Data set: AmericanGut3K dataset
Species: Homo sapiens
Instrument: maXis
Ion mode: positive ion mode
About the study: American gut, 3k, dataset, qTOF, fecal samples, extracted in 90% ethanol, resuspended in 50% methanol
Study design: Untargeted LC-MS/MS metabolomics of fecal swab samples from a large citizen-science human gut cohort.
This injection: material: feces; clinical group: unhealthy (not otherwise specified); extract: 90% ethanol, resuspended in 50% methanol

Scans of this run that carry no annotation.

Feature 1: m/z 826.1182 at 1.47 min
146.0593 12, 188.0725 39, 269.9377 9, 365.9930 10
379.8735 9, 455.9724 12, 465.0462 10, 512.8217 10
615.5710 13, 622.0341 100

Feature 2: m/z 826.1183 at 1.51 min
118.0645 14, 119.0682 10, 188.0707 39, 201.9890 10
203.0307 10, 205.0868 19, 443.8183 10, 477.9805 21
622.0312 100, 623.0249 38

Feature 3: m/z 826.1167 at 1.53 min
188.0782 18, 205.0976 18, 224.9866 8, 243.9450 9
313.9365 7, 389.0345 7, 462.9635 9, 622.0308 100
623.0284 11, 712.9812 10

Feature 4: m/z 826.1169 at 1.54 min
188.0707 15, 205.0575 8, 205.1000 21, 206.0894 7
390.3764 8, 416.9710 9, 495.0339 7, 555.4172 9
622.0284 100, 623.0300 7

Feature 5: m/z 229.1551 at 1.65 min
86.0975 46, 116.0715 98, 118.0917 8, 159.9689 8
163.9430 11, 185.0285 11, 186.9597 14, 198.0786 9
204.9662 7, 229.1562 100

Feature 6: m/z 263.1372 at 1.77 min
86.0943 9, 163.0100 4, 163.0859 3, 184.9842 3
205.0839 3, 224.8999 3, 227.8578 3, 232.9253 2
261.1298 100, 263.1382 25

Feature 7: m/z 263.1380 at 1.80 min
154.0997 2, 189.0898 3, 257.0363 2, 261.0919 4
261.1307 100, 263.1371 36

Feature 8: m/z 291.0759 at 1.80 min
136.0803 9, 207.0604 9, 227.9469 9, 231.0820 13
249.0437 9, 256.0422 9, 279.8820 10, 289.0446 9
289.0909 100, 291.0791 14

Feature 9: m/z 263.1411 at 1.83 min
86.0972 6, 144.0800 3, 261.1312 100

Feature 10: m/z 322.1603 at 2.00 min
164.0717 14, 165.0618 13, 182.0864 12, 186.0158 13
191.0399 11, 284.1507 11, 301.0153 12, 303.1444 100
304.1461 25, 322.1620 40

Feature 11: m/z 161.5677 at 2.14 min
87.0443 20, 113.0350 37, 126.0425 37, 130.0793 26
139.0523 100, 139.9834 38, 145.0171 42, 148.0571 38
149.0682 32, 151.9750 20

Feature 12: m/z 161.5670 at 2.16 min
113.0392 33, 119.0080 21, 119.9594 12, 125.9587 14
126.0401 11, 138.1127 18, 138.9867 16, 139.0513 64
145.0175 22, 148.0576 100

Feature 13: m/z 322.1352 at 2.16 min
189.0460 2, 234.0781 2, 247.0020 3, 261.1300 3
262.1346 7, 319.0158 2, 319.1403 11, 320.1390 100
322.1377 8

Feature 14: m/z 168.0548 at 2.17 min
84.9595 8, 119.0030 5, 126.0424 19, 135.0532 9
139.0519 16, 140.9504 4, 146.0426 6, 148.0562 16
163.0298 7, 168.0557 100

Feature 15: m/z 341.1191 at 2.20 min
89.0624 10, 90.9755 9, 156.0996 15, 198.1271 10
200.1424 11, 239.0791 10, 241.7829 11, 265.0997 14
339.1085 11, 341.1188 100

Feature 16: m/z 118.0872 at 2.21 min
74.9540 4, 118.0875 100

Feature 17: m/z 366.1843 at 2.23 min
120.0805 36, 166.0931 22, 201.0869 24, 255.1354 22
256.1348 21, 289.3526 25, 294.0607 22, 301.1464 27
320.1643 22, 347.1716 100

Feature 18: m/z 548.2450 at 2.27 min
124.0878 9, 144.9765 9, 162.9514 8, 215.1446 10
231.0966 9, 325.1740 10, 343.1396 9, 380.0184 13
406.1201 16, 548.2435 100

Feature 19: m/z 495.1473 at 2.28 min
136.0947 6, 284.1212 7, 284.9532 6, 361.0710 6
375.1920 10, 433.2878 7, 461.1426 6, 492.1395 6
493.2311 6, 495.1506 100

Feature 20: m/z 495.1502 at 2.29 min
158.0820 5, 166.9963 5, 316.0927 6, 375.1955 5
407.7639 5, 417.7477 5, 440.9429 6, 492.2389 6
493.2132 8, 495.1491 100

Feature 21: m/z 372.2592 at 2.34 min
89.0612 11, 133.0887 23, 161.0693 9, 185.0561 9
223.0730 9, 327.2031 80, 328.2067 22, 353.1606 12
370.1180 13, 372.2592 100

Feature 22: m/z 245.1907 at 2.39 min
86.0967 100, 87.1030 8, 132.1012 10, 135.0837 7
158.9986 10, 179.0528 10, 196.0323 7, 202.8746 7
228.1615 9, 245.1881 74

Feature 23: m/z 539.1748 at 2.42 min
148.0094 5, 209.1152 11, 221.0861 7, 282.9353 7
373.9814 5, 375.6564 7, 419.2243 19, 439.2433 6
497.5591 6, 539.1766 100

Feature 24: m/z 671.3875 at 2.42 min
300.2163 5, 343.1208 3, 351.1171 3, 416.2954 16
434.3083 6, 485.2138 3, 573.4101 6, 574.4160 6
626.7145 4, 671.3903 100

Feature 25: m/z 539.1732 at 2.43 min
137.0943 4, 206.0156 4, 264.0363 4, 331.1476 4
395.9741 4, 396.0918 6, 419.2259 18, 439.2412 6
537.1948 5, 539.1725 100

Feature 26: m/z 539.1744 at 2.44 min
256.9022 6, 372.8023 6, 419.2239 13, 474.0571 6
516.5839 6, 523.2084 6, 524.3000 6, 536.2479 9
537.2486 12, 539.1712 100

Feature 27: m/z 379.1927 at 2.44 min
152.0199 9, 201.1250 11, 213.0922 10, 232.0772 7
237.1278 8, 261.1551 10, 284.0840 7, 347.1587 11
377.1424 48, 379.1942 100

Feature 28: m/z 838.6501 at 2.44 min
110.0640 13, 126.0535 15, 170.0827 30, 188.0924 100
210.0739 21, 227.1360 12, 421.1634 19, 514.0593 13
573.0649 13, 608.2266 24

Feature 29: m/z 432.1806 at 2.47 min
133.0857 30, 136.0771 40, 164.0723 25, 182.0801 99
228.1451 16, 307.1680 100, 308.1722 35, 371.2324 26
372.2357 28, 415.2604 25

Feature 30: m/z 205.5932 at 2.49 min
139.0520 25, 145.0178 25, 152.0589 8, 161.0654 55
162.0667 7, 163.0294 36, 181.0386 7, 183.0784 100
187.0839 7, 189.0453 28

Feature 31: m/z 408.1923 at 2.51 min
349.1833 60, 350.1867 10, 408.1919 100

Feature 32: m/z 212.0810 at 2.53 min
133.0979 6, 147.0440 4, 161.0665 16, 162.0746 7
167.0658 5, 168.0578 7, 174.0731 5, 177.9967 6
183.0784 18, 212.0816 100

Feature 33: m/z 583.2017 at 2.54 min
86.0972 7, 128.0745 10, 216.0879 8, 300.0091 9
315.0153 9, 424.0107 8, 441.1715 8, 481.2631 14
483.2686 10, 583.2020 100

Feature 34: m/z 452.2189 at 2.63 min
393.2093 60, 394.2126 15, 395.2138 3, 452.2185 100

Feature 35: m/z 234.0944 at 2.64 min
139.0515 18, 161.0651 16, 162.0648 9, 183.0790 58
203.0782 18, 205.0908 40, 208.0594 9, 212.0794 9
223.1133 10, 234.0954 100

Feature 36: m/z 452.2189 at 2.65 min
393.2107 65, 394.2164 9, 452.2172 100

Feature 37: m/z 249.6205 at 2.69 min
145.0173 32, 161.0649 35, 163.0276 25, 183.0788 19
189.0428 44, 196.0900 17, 205.0941 22, 207.0538 31
227.1045 100, 233.0705 28

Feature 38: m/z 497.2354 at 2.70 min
181.0986 1, 218.0824 1, 247.1436 1, 267.1719 1
280.8021 1, 325.0737 1, 371.1246 1, 494.2854 1
495.2435 14, 497.2358 100

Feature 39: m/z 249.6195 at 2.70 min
145.0177 20, 161.0666 38, 163.0290 18, 174.0739 20
183.0779 27, 189.0435 31, 205.0907 56, 207.0539 54
227.1037 100, 233.0697 46

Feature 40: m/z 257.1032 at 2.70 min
116.9610 11, 138.0308 11, 147.0354 58, 173.9965 11
178.9977 25, 182.0595 18, 205.0182 19, 226.0880 12
235.0871 38, 257.1051 100

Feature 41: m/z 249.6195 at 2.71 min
145.0158 15, 161.0673 33, 163.0281 14, 181.0376 15
183.0783 36, 189.0440 30, 205.0913 31, 207.0543 39
227.1049 100, 233.0695 44

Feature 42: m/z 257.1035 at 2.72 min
89.0628 34, 116.9639 19, 147.0392 27, 160.0494 35
161.0668 43, 178.9989 43, 182.0560 28, 205.0166 30
205.0889 58, 257.1050 100

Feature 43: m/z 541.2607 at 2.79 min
110.0701 1, 120.0819 1, 232.1363 1, 271.1316 1
446.6692 1, 451.4974 1, 456.7560 1, 539.2626 3
539.3171 1, 541.2610 100

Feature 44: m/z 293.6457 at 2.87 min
145.0166 22, 161.0651 25, 174.0727 19, 189.0449 17
205.0906 23, 207.0555 54, 233.0689 39, 251.0776 41
271.1307 100, 277.0950 34

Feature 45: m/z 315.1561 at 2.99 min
139.0566 5, 145.0165 4, 163.0289 4, 207.0554 8
233.0678 8, 251.0793 5, 271.1425 5, 277.0980 8
293.1443 9, 315.1563 100

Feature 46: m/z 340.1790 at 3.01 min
89.0603 3, 133.0867 1, 144.0786 1, 166.0918 3
177.1185 1, 317.1458 1, 337.6691 1, 338.1750 3
338.6745 1, 340.1787 100

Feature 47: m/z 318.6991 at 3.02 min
80.0547 23, 89.0599 100, 102.0681 24, 111.0736 7
124.0812 15, 133.0859 100, 146.0938 15, 155.0992 23
177.1126 36, 221.1383 9

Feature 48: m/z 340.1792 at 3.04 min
89.0603 1, 144.0750 2, 166.0805 1, 177.1182 1
221.1398 1, 316.1605 1, 329.6841 1, 337.6702 1
338.1712 3, 340.1789 100

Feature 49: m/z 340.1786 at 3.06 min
89.0589 3, 102.0732 2, 124.0788 3, 144.0769 3
166.0934 3, 168.1106 2, 219.1309 2, 316.6677 2
338.1701 5, 340.1792 100

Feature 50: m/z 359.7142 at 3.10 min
89.0604 100, 133.0854 85, 144.0776 62, 166.0906 62
177.1103 30, 188.1033 31, 210.1171 30, 232.1325 14
337.1680 22, 351.2012 34

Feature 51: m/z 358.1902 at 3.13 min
89.0581 100, 133.0856 52, 144.0767 24, 155.1006 20
166.0917 42, 177.1091 19, 188.1031 28, 205.0896 16
221.1387 18, 340.2127 20

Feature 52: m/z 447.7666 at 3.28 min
89.0606 90, 133.0851 100, 144.0796 35, 166.0909 81
177.1105 38, 221.1376 30, 276.1550 23, 428.2590 23
439.2508 61, 439.7597 18

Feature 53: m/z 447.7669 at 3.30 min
89.0607 91, 133.0853 100, 144.0789 28, 166.0902 31
177.1116 41, 188.1046 35, 210.1159 37, 232.1287 40
439.2579 74, 439.7555 27

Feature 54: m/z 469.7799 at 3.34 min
89.0596 100, 133.0848 56, 166.0907 32, 177.1128 33
188.1036 25, 210.1194 20, 254.1452 17, 458.7941 18
461.2653 50, 461.7711 20

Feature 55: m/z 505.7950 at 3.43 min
80.0542 16, 89.0599 100, 133.0857 83, 144.0768 18
177.1132 45, 188.1042 43, 199.1241 11, 221.1354 15
232.1294 14, 254.1414 12

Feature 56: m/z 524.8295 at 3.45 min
89.0598 73, 133.0853 100, 144.0785 22, 166.0905 22
177.1115 72, 188.1062 18, 199.1262 17, 221.1401 36
254.1437 22, 523.2693 55

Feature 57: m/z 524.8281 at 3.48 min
89.0604 76, 133.0857 100, 155.0999 17, 177.1113 42
188.1043 21, 210.1163 23, 221.1370 21, 232.1260 14
516.3204 16, 523.2714 14

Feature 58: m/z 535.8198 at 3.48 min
89.0599 100, 133.0851 84, 177.1121 56, 188.1060 23
265.1655 18, 276.1560 18, 524.8243 25, 527.3105 55
527.8118 27, 535.8184 40

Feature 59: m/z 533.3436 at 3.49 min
89.0592 67, 103.0399 48, 133.0858 70, 166.0912 34
177.1129 77, 188.1039 32, 221.1382 29, 516.3199 28
524.8294 47, 527.3027 100

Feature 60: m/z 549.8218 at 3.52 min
87.0449 30, 89.0604 78, 133.0857 100, 134.0896 18
166.0889 20, 177.1121 54, 188.1030 37, 210.1151 19
221.1377 29, 232.1297 21

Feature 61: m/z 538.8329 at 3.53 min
89.0607 100, 102.0688 19, 124.0833 10, 133.0868 68
134.0882 12, 155.1015 23, 177.1147 32, 199.1257 24
221.1390 40, 265.1654 12

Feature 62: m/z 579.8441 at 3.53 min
89.0608 65, 133.0861 95, 144.0780 24, 177.1141 73
298.1710 23, 568.8557 23, 571.3343 81, 571.8395 42
577.8663 24, 579.8441 100

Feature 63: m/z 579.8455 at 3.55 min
89.0601 100, 124.0805 25, 133.0856 73, 177.1134 58
221.1402 27, 569.3600 25, 571.3343 48, 571.8369 26
577.3654 30, 579.8445 70

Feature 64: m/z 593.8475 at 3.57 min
87.0441 17, 89.0608 74, 133.0858 100, 166.0912 28
177.1121 68, 188.1050 32, 221.1359 19, 254.1414 20
590.8682 18, 593.8524 14

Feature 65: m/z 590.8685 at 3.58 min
80.0553 16, 89.0596 80, 124.0807 18, 133.0857 100
144.0767 15, 177.1114 53, 188.1033 16, 221.1362 26
582.3569 15, 589.3184 30

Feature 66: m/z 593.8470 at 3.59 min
80.0549 13, 89.0602 80, 131.0685 13, 133.0858 100
166.0914 14, 177.1120 73, 210.1129 18, 221.1407 31
243.1563 12, 254.1448 9

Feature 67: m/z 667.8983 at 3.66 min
89.0608 16, 133.0856 29, 177.1118 14, 656.9017 10
657.4200 10, 659.3873 21, 659.8998 10, 665.4184 24
665.9281 35, 667.8987 100

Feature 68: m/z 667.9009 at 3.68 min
89.0594 65, 133.0855 85, 177.1128 85, 656.9045 23
657.4102 33, 659.3916 29, 659.8826 27, 665.4169 40
665.9239 26, 667.8937 100

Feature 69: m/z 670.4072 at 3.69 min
89.0592 100, 90.0648 23, 124.0811 31, 133.0884 89
177.1126 66, 199.1279 38, 221.1395 34, 659.3834 30
667.9001 50, 668.4006 39

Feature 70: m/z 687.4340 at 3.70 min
89.0576 50, 133.0852 100, 144.0826 17, 177.1138 45
221.1396 20, 265.1594 24, 678.9249 51, 679.9355 20
681.3918 21, 687.4355 47

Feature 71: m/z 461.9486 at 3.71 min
80.0554 15, 87.0453 15, 89.0609 64, 102.0677 27
133.0850 100, 146.0944 14, 155.1019 23, 168.1082 13
177.1123 37, 221.1409 18

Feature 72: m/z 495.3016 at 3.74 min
89.0619 100, 133.0863 85, 166.0923 38, 177.1156 23
188.1035 43, 221.1156 28, 232.1314 56, 396.3254 59
414.3359 84, 415.3394 51

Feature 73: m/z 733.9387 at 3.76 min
89.0594 46, 133.0869 79, 144.0764 51, 175.0979 24
221.1453 38, 254.1357 25, 275.1761 39, 725.4344 27
731.4581 100, 731.9521 27

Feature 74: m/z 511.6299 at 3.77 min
89.0606 86, 124.0816 41, 133.0845 100, 144.0770 51
166.0933 22, 177.1089 30, 215.1283 49, 232.1315 38
478.2592 23, 479.2812 32

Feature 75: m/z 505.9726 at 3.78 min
89.0595 69, 102.0670 38, 124.0818 32, 133.0854 100
155.0993 17, 166.0885 13, 177.1115 38, 199.1251 20
221.1406 25, 243.1526 11

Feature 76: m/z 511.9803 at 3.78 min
89.0597 90, 102.0686 30, 133.0851 100, 144.0777 32
177.1124 70, 199.1257 29, 210.1177 32, 215.1263 57
221.1396 30, 309.1906 22

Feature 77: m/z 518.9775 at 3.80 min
89.0592 100, 102.0679 38, 124.0801 45, 133.0876 82
146.0940 42, 155.1019 33, 166.0924 39, 177.1118 83
199.1270 33, 221.1367 41

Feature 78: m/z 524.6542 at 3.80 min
89.0605 60, 133.0858 100, 146.0940 22, 166.0928 21
177.1138 50, 199.1295 21, 243.1536 15, 263.1441 14
276.1591 36, 521.3105 16

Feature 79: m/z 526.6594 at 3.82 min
80.0555 20, 89.0604 84, 117.0932 21, 124.0813 26
133.0874 98, 155.1027 27, 166.0898 64, 177.1137 100
188.1032 24, 210.1134 28

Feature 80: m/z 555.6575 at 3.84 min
89.0607 86, 133.0862 100, 144.0774 43, 146.0951 40
166.0929 57, 177.1126 80, 215.1276 89, 221.1418 25
232.1268 37, 541.3303 31

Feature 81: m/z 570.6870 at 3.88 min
89.0618 100, 124.0818 30, 133.0849 67, 134.0881 27
177.1171 48, 199.1263 38, 210.1152 24, 221.1367 72
276.1594 22, 437.2399 31

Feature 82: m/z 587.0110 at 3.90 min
80.0562 36, 89.0597 86, 133.0858 100, 146.0941 31
175.0966 34, 177.1124 57, 188.1015 24, 221.1377 38
232.1307 30, 279.8274 26

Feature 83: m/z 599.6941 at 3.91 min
87.0444 25, 89.0608 100, 133.0853 87, 155.1017 52
166.0925 37, 177.1117 30, 190.1191 21, 199.1286 23
210.1166 19, 215.1306 25

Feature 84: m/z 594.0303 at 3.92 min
80.0552 29, 87.0431 18, 89.0623 37, 124.0811 22
133.0884 57, 155.1008 22, 177.1111 100, 199.1239 24
210.1143 19, 221.1384 27

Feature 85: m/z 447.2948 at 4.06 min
81.0716 2, 254.0749 3, 267.1220 2, 383.2154 2
427.2513 5, 428.3147 13, 429.3166 4, 441.9905 3
445.2626 5, 447.2911 100

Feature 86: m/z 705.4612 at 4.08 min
83.0881 10, 288.2249 11, 388.0650 13, 397.2139 15
525.1948 11, 559.3821 11, 568.3177 11, 644.0179 12
703.3911 14, 705.4663 100

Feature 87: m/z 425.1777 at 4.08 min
133.0865 13, 175.0920 12, 233.1763 11, 264.0076 15
305.1347 15, 365.1460 17, 371.2455 10, 382.1082 10
423.2010 18, 425.1808 100

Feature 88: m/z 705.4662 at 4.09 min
122.9989 14, 131.0605 12, 205.0377 9, 329.8883 13
339.1553 9, 399.2275 12, 473.5074 14, 561.6484 9
644.0073 21, 705.4657 100

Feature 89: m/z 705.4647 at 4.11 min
107.0827 14, 330.2327 15, 348.2472 22, 476.3317 12
644.0119 18, 644.9987 22, 662.8647 12, 692.3307 13
702.9263 10, 705.4656 100

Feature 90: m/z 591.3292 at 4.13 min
87.0436 11, 89.0614 35, 102.0683 13, 133.0859 11
177.1135 11, 199.1275 29, 219.1277 13, 464.2131 16
466.2256 20, 591.3351 100

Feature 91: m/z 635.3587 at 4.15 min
89.0581 17, 133.0849 29, 177.1092 22, 199.1088 20
199.1300 23, 221.1430 12, 370.8205 12, 633.2983 12
633.3444 11, 635.3654 100

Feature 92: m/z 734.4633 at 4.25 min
295.2066 5, 313.2159 35, 314.2201 5, 341.2121 29
342.2118 9, 343.2112 5, 359.2218 100, 360.2254 28
361.2256 5, 381.2038 76

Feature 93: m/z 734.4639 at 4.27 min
295.2065 4, 313.2148 26, 314.2212 9, 341.2102 21
342.2143 5, 359.2223 100, 360.2239 26, 361.2262 6
381.2035 46, 382.2056 4

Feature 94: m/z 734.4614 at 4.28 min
277.2037 5, 295.2066 8, 296.2108 5, 313.2114 20
341.2106 37, 342.2122 15, 359.2215 100, 360.2249 28
376.2502 4, 381.2021 48

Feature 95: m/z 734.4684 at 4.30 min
137.0932 12, 171.0076 9, 173.1390 12, 295.2052 12
313.2170 26, 341.2094 57, 342.2165 12, 359.2227 100
360.2253 32, 381.2045 81

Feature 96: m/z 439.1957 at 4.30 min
119.0864 13, 131.0681 12, 199.1357 24, 248.1957 11
263.0594 12, 286.1558 11, 319.1451 12, 379.1714 36
434.1800 14, 439.1964 100

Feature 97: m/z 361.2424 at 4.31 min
97.0643 9, 109.0647 12, 157.1032 8, 171.1169 8
175.1125 9, 267.1735 9, 295.2076 16, 313.2185 26
314.2178 18, 359.2230 100

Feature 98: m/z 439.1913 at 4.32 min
133.1044 13, 143.0937 9, 166.0969 13, 213.0293 9
247.1223 9, 331.1819 9, 379.1706 17, 380.1743 17
437.2432 10, 439.1971 100

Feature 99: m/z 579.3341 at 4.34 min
89.0593 10, 113.9642 7, 131.0735 7, 199.1199 8
210.1268 8, 234.1690 7, 373.1643 7, 520.2466 8
577.3182 9, 579.3360 100

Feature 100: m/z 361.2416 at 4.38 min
97.0649 31, 107.0839 31, 109.0661 40, 137.0971 96
226.1541 44, 269.1891 100, 297.2231 51, 325.2172 50
343.2271 95, 348.2502 58
